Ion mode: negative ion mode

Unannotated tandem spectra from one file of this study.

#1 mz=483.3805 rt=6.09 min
over 50%: [483.381]
5 to 20%: [343.286]

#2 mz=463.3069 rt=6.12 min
over 50%: [463.307]

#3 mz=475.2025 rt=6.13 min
over 50%: [475.203]
up to 5%: [460.179]

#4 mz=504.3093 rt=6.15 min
over 50%: [504.309]

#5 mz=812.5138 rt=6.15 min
over 50%: [812.514]

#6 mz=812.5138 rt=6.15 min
over 50%: [812.516]
5 to 20%: [327.240; 396.262; 694.488; 782.506]

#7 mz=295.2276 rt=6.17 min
over 50%: [295.228]
5 to 20%: [183.103]

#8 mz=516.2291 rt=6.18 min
over 50%: [488.235; 516.231]

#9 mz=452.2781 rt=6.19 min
over 50%: [452.278]

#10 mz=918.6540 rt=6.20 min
over 50%: [341.220; 497.372; 622.420]

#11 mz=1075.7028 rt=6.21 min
over 50%: [255.233; 452.278]
5 to 20%: [196.038; 1075.704]
up to 5%: [78.959; 140.012]

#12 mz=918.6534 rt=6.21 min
over 50%: [622.419]
20 to 50%: [341.219]

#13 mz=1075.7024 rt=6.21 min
over 50%: [1075.703]

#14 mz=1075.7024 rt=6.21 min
over 50%: [452.279]
20 to 50%: [255.233]
5 to 20%: [1075.702]

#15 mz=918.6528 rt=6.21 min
over 50%: [622.419]
20 to 50%: [341.219]

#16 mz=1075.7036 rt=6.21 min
over 50%: [255.233; 452.279]
20 to 50%: [78.959]
5 to 20%: [140.012; 196.038]

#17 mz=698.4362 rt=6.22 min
over 50%: [698.436]

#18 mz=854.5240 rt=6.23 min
over 50%: [854.524]

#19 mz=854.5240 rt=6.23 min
over 50%: [854.525]
5 to 20%: [127.051; 270.219; 296.198; 438.273]
up to 5%: [96.009; 297.219; 420.263; 736.498; 836.513]

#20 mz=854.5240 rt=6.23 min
over 50%: [854.527]
5 to 20%: [296.198; 836.516]

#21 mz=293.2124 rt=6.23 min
over 50%: [293.212]

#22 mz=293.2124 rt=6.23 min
over 50%: [293.213]
5 to 20%: [113.097]

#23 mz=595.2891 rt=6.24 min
over 50%: [595.289]

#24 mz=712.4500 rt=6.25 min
over 50%: [712.450]

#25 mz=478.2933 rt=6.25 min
over 50%: [281.249; 478.293]

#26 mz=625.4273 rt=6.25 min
over 50%: [625.428]
5 to 20%: [88.040; 328.207; 329.209]
up to 5%: [172.109; 193.135; 229.175; 327.203; 330.211; 342.222; 343.225; 499.378; 500.379]

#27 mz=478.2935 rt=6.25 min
over 50%: [281.249; 478.294]

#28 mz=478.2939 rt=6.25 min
over 50%: [281.249; 478.294]

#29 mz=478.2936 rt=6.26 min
over 50%: [281.249; 478.294]

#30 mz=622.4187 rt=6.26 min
over 50%: [622.419]
up to 5%: [478.294]

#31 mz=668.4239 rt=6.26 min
over 50%: [622.419]

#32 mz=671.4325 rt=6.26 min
over 50%: [255.233; 625.427]
20 to 50%: [152.996; 279.233; 391.226]
5 to 20%: [409.236; 415.226; 623.422; 635.423]

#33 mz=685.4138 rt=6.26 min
over 50%: [61.988]
20 to 50%: [685.415]
up to 5%: [622.419]

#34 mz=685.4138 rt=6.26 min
over 50%: [61.988]
20 to 50%: [685.414]
up to 5%: [341.220; 622.419]

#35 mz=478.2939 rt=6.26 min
over 50%: [478.294]

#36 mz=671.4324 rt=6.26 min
over 50%: [622.418; 668.424]
20 to 50%: [623.421; 669.427]
5 to 20%: [624.424; 658.396; 659.399; 660.393]
up to 5%: [452.278; 661.396; 671.433]

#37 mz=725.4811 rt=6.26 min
over 50%: [622.418; 668.424]
20 to 50%: [623.421; 669.427]
5 to 20%: [624.424; 670.429]
up to 5%: [671.432]

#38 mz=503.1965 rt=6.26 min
over 50%: [503.196]

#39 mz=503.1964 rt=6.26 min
over 50%: [503.198]
20 to 50%: [434.127]

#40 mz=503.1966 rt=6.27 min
over 50%: [503.198]
20 to 50%: [434.127]
